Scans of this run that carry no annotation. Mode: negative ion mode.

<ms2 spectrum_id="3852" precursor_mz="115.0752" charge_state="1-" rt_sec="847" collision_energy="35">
<mz_values>71.0125 71.0491 73.0395 74.9925 115.0753</mz_values>
<intensity_values>104 127 160 267 999</intensity_values>
</ms2>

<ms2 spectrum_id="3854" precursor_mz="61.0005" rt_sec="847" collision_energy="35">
<mz_values>60.9919</mz_values>
<intensity_values>999</intensity_values>
</ms2>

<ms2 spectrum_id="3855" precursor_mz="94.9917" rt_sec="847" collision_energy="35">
<mz_values>76.9688</mz_values>
<intensity_values>999</intensity_values>
</ms2>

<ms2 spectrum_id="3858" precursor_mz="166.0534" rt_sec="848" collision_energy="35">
<mz_values>79.9562 80.9639 82.0398 90.0087 90.9702 97.0396 122.0317 124.0506 150.0083 166.0536</mz_values>
<intensity_values>475 47 10 11 10 10 18 24 10 999</intensity_values>
</ms2>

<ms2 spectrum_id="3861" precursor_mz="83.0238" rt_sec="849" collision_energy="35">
<mz_values>65.0131 68.0003 83.0238</mz_values>
<intensity_values>7 8 999</intensity_values>
</ms2>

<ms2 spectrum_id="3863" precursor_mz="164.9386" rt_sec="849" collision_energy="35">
<mz_values>82.0399 90.9324 90.9702 121.0284 149.0088 164.9387</mz_values>
<intensity_values>89 36 999 117 104 664</intensity_values>
</ms2>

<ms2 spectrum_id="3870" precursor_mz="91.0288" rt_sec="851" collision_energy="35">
<mz_values>50.0024 59.9661 74.9895 91.0289</mz_values>
<intensity_values>251 65 521 999</intensity_values>
</ms2>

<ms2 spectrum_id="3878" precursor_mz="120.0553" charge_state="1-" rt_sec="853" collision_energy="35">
<mz_values>53.9927 59.9613 61.9871 65.0133 76.0150 79.0288 93.0084 94.9917 120.0556</mz_values>
<intensity_values>17 18 56 34 25 27 18 52 999</intensity_values>
</ms2>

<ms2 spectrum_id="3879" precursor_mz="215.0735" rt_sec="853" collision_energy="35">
<mz_values>65.9570 66.9649 74.9926 92.0494 93.0527 138.0385 139.0419 142.9964 143.9998 144.0082 147.0934 147.0998 148.9610 149.1156 158.0074 159.0109 171.0193 172.0031 174.9404 188.9539 192.9511 215.0736</mz_values>
<intensity_values>105 209 25 28 38 29 19 40 46 52 10 77 367 120 15 18 11 9 87 42 60 999</intensity_values>
</ms2>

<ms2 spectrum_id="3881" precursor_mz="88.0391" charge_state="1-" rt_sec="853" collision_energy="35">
<mz_values>56.8182 64.0603 66.5414 75.5522 75.5691 75.7147 78.9069 88.0392</mz_values>
<intensity_values>83 96 102 102 106 102 97 999</intensity_values>
</ms2>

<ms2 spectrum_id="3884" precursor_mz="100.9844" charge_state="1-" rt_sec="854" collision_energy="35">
<mz_values>56.9946 58.0286 60.9919 68.0625 74.9925 85.8736 95.1302</mz_values>
<intensity_values>845 681 374 169 999 178 162</intensity_values>
</ms2>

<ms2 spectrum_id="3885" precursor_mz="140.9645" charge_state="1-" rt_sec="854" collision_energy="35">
<mz_values>63.9613 74.9926</mz_values>
<intensity_values>73 999</intensity_values>
</ms2>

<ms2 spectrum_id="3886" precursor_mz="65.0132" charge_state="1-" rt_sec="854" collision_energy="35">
<mz_values>64.0055 64.9690 65.0133</mz_values>
<intensity_values>20 9 999</intensity_values>
</ms2>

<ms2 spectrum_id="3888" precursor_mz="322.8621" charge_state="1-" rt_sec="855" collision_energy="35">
<mz_values>78.9576 96.9684 190.9186 196.7835 226.9275 230.9115 256.8905 270.9039 296.8829 300.8805 309.8941 322.8624</mz_values>
<intensity_values>44 21 26 20 22 47 999 60 718 57 34 727</intensity_values>
</ms2>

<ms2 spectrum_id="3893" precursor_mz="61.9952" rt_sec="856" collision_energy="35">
<mz_values>61.9872 61.9952</mz_values>
<intensity_values>999 266</intensity_values>
</ms2>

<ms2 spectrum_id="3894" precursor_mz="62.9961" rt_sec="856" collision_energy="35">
<mz_values>60.9919 62.9962</mz_values>
<intensity_values>5 999</intensity_values>
</ms2>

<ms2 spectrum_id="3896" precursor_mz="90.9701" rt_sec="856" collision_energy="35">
<mz_values>50.0024 59.9661 62.0286 66.0258 73.0752 74.9896 76.9298 90.9702</mz_values>
<intensity_values>26 10 7 8 9 112 8 999</intensity_values>
</ms2>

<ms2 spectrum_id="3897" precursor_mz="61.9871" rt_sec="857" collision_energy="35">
<mz_values>61.9872 61.9952</mz_values>
<intensity_values>999 253</intensity_values>
</ms2>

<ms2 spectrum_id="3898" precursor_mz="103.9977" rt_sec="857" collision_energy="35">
<mz_values>60.0079 89.9378 91.0431</mz_values>
<intensity_values>999 55 44</intensity_values>
</ms2>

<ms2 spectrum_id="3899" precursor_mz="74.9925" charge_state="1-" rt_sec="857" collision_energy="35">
<mz_values>59.9661 74.9926</mz_values>
<intensity_values>23 999</intensity_values>
</ms2>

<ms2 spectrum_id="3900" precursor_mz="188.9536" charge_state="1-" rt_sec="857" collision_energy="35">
<mz_values>56.9946 59.9840 74.9926 90.9702 106.0400 120.0556 147.0667 148.0508 148.9610 174.9405 188.9538</mz_values>
<intensity_values>120 22 137 53 36 21 29 21 999 90 104</intensity_values>
</ms2>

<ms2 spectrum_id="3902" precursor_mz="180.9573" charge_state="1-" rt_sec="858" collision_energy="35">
<mz_values>74.9926 140.9646 158.9753 180.9571</mz_values>
<intensity_values>999 475 155 52</intensity_values>
</ms2>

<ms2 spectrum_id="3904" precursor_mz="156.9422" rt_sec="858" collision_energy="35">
<mz_values>74.9926 90.9701 93.0527 130.0400 156.9423</mz_values>
<intensity_values>26 999 66 30 64</intensity_values>
</ms2>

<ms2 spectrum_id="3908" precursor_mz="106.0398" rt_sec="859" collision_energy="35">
<mz_values>59.9952 64.0180 65.0133 79.0289 102.9220 103.9191 106.0399</mz_values>
<intensity_values>7 107 150 5 7 8 999</intensity_values>
</ms2>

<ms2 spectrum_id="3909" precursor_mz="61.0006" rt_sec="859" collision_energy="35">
<mz_values>60.9919</mz_values>
<intensity_values>999</intensity_values>
</ms2>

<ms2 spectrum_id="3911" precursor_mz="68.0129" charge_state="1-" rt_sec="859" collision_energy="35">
<mz_values>50.0024 65.9974 68.0130</mz_values>
<intensity_values>421 28 999</intensity_values>
</ms2>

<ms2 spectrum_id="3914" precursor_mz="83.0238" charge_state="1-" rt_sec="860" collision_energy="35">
<mz_values>51.0150 65.0133 75.9959 83.0239</mz_values>
<intensity_values>6 9 6 999</intensity_values>
</ms2>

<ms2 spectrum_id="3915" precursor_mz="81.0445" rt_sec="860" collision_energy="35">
<mz_values>64.0181 65.0133 78.9578 79.0638 81.0446</mz_values>
<intensity_values>51 158 32 11 999</intensity_values>
</ms2>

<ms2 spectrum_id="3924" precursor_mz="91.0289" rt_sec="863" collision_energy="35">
<mz_values>50.0024 59.9661 64.0181 74.9896 91.0290</mz_values>
<intensity_values>244 33 50 389 999</intensity_values>
</ms2>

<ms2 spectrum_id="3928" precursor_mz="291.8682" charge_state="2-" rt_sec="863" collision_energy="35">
<mz_values>50.2501 52.7260 61.1384 64.7426 74.9926 78.0880 78.9518 95.4637 130.3524 193.1594 221.3411 235.1210 245.8930 265.8892 276.2906 278.8789 278.8938 287.8837 291.8679 327.9933 343.4711 505.7964</mz_values>
<intensity_values>117 105 120 107 112 107 134 105 102 160 224 139 420 439 122 999 151 194 683 128 111 118</intensity_values>
</ms2>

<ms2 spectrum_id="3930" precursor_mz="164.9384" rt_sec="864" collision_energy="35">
<mz_values>82.0399 90.9322 90.9702 121.0285 149.0087 164.9387</mz_values>
<intensity_values>87 33 999 133 91 712</intensity_values>
</ms2>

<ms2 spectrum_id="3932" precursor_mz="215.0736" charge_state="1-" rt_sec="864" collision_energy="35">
<mz_values>63.9612 65.9570 66.9649 74.9926 90.9702 92.0495 93.0528 138.0387 139.0421 142.9964 143.9998 144.0081 147.0999 148.9610 149.1154 149.9620 158.0076 159.0109 174.9403 188.9538 192.9511 215.0737</mz_values>
<intensity_values>8 115 193 23 9 29 35 25 14 29 50 51 87 308 106 8 14 23 76 37 49 999</intensity_values>
</ms2>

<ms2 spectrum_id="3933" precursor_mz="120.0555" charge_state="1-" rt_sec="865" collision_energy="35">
<mz_values>51.9621 61.9871 65.0133 65.9973 78.9989 79.0289 79.0850 94.9917 111.9482 120.0556</mz_values>
<intensity_values>14 87 40 16 15 55 13 30 14 999</intensity_values>
</ms2>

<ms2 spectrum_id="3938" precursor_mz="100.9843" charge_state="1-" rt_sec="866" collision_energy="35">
<mz_values>56.9946 58.0286 60.9920 74.9926</mz_values>
<intensity_values>999 926 364 972</intensity_values>
</ms2>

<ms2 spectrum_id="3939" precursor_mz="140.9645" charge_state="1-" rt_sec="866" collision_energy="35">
<mz_values>63.9612 69.0764 74.9926 75.9934 93.0337 140.9650</mz_values>
<intensity_values>107 24 999 31 22 21</intensity_values>
</ms2>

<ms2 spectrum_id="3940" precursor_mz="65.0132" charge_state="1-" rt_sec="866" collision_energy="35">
<mz_values>63.9612 64.0054 64.9690 65.0133</mz_values>
<intensity_values>6 24 12 999</intensity_values>
</ms2>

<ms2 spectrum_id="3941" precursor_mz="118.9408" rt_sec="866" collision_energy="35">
<mz_values>91.0288 92.0129 95.9510 118.9409</mz_values>
<intensity_values>8 7 300 999</intensity_values>
</ms2>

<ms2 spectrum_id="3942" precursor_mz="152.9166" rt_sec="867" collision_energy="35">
<mz_values>78.9578 152.9168</mz_values>
<intensity_values>12 999</intensity_values>
</ms2>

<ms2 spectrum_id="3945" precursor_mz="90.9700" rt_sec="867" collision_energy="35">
<mz_values>50.0024 59.9661 64.0145 64.0181 74.9895 75.9019 90.9701</mz_values>
<intensity_values>28 12 8 9 93 7 999</intensity_values>
</ms2>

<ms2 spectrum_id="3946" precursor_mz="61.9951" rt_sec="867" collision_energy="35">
<mz_values>61.9871 61.9952</mz_values>
<intensity_values>999 263</intensity_values>
</ms2>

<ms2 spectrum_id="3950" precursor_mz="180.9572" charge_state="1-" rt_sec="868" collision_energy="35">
<mz_values>63.9317 64.0004 64.0410 74.9926 78.9578 80.9640 93.0334 94.9527 96.9590 140.9647 158.1333 158.9752</mz_values>
<intensity_values>49 53 54 999 74 100 57 56 164 544 46 139</intensity_values>
</ms2>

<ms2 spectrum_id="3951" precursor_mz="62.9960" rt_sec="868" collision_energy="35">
<mz_values>62.9961</mz_values>
<intensity_values>999</intensity_values>
</ms2>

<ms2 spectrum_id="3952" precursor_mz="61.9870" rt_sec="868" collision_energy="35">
<mz_values>61.9871 61.9951</mz_values>
<intensity_values>999 268</intensity_values>
</ms2>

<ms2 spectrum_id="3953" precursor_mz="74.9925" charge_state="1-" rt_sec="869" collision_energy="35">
<mz_values>51.0088 58.0648 59.9660 62.0910 74.9926</mz_values>
<intensity_values>5 5 31 5 999</intensity_values>
</ms2>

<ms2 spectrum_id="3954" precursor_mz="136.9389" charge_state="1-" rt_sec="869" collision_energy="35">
<mz_values>67.0289 93.0333 136.9391</mz_values>
<intensity_values>6 11 999</intensity_values>
</ms2>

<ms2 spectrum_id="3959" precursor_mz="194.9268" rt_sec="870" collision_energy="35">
<mz_values>96.9589</mz_values>
<intensity_values>999</intensity_values>
</ms2>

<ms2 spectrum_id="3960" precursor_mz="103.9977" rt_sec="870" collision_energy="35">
<mz_values>60.0079 69.8959 91.0846</mz_values>
<intensity_values>999 47 42</intensity_values>
</ms2>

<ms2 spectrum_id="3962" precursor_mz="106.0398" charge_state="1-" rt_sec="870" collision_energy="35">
<mz_values>64.0181 65.0133 68.0880 70.0354 79.0290 106.0399</mz_values>
<intensity_values>102 155 5 5 6 999</intensity_values>
</ms2>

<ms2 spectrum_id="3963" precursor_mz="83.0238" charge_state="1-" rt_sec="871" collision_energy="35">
<mz_values>65.0134 83.0239</mz_values>
<intensity_values>11 999</intensity_values>
</ms2>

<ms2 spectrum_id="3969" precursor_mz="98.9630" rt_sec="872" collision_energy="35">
<mz_values>81.9520 98.9629</mz_values>
<intensity_values>229 999</intensity_values>
</ms2>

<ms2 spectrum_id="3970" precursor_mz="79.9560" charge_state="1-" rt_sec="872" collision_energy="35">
<mz_values>79.9561</mz_values>
<intensity_values>999</intensity_values>
</ms2>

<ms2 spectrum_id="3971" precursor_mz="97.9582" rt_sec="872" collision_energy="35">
<mz_values>80.9556 81.9520 97.9583</mz_values>
<intensity_values>39 14 999</intensity_values>
</ms2>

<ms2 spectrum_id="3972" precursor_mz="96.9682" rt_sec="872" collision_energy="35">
<mz_values>79.9561</mz_values>
<intensity_values>999</intensity_values>
</ms2>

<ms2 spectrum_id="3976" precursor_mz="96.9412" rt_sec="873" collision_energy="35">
<mz_values>79.9562</mz_values>
<intensity_values>999</intensity_values>
</ms2>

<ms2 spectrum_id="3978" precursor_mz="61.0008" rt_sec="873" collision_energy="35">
<mz_values>60.9919</mz_values>
<intensity_values>999</intensity_values>
</ms2>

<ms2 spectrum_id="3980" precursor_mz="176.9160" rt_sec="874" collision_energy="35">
<mz_values>96.9589 176.9162</mz_values>
<intensity_values>999 40</intensity_values>
</ms2>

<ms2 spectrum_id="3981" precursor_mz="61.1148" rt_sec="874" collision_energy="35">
<mz_values>60.9919</mz_values>
<intensity_values>999</intensity_values>
</ms2>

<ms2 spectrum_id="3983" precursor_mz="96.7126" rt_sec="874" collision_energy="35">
<mz_values>79.9561</mz_values>
<intensity_values>999</intensity_values>
</ms2>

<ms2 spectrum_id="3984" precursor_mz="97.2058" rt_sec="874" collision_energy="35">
<mz_values>79.9561</mz_values>
<intensity_values>999</intensity_values>
</ms2>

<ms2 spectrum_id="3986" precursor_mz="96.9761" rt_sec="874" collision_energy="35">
<mz_values>79.9561</mz_values>
<intensity_values>999</intensity_values>
</ms2>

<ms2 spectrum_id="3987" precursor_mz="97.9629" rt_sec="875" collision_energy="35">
<mz_values>80.9555 80.9599 81.9520 97.9629</mz_values>
<intensity_values>249 35 91 999</intensity_values>
</ms2>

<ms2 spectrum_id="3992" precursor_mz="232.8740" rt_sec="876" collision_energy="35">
<mz_values>96.9589 152.9167 170.9275 232.8742</mz_values>
<intensity_values>448 999 99 513</intensity_values>
</ms2>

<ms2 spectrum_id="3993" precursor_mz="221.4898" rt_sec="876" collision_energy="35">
<mz_values>59.0802 62.9715 112.9443 113.9489 120.0073 131.0467 218.1302</mz_values>
<intensity_values>169 169 169 143 147 128 999</intensity_values>
</ms2>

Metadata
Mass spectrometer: Q Exactive
Preparation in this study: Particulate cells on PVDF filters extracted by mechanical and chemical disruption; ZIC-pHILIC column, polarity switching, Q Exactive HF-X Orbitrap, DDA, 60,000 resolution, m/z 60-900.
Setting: Puget Sound seawater, 8 m depth, summer
Method: HILIC negative mode DDA
Treatment: 13C7,15N-labelled homarine
Latitude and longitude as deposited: 48.15 N, 123.01 W
Time: 24 hours
Dose: 90 nM
Material: marine particulate matter on filter
Data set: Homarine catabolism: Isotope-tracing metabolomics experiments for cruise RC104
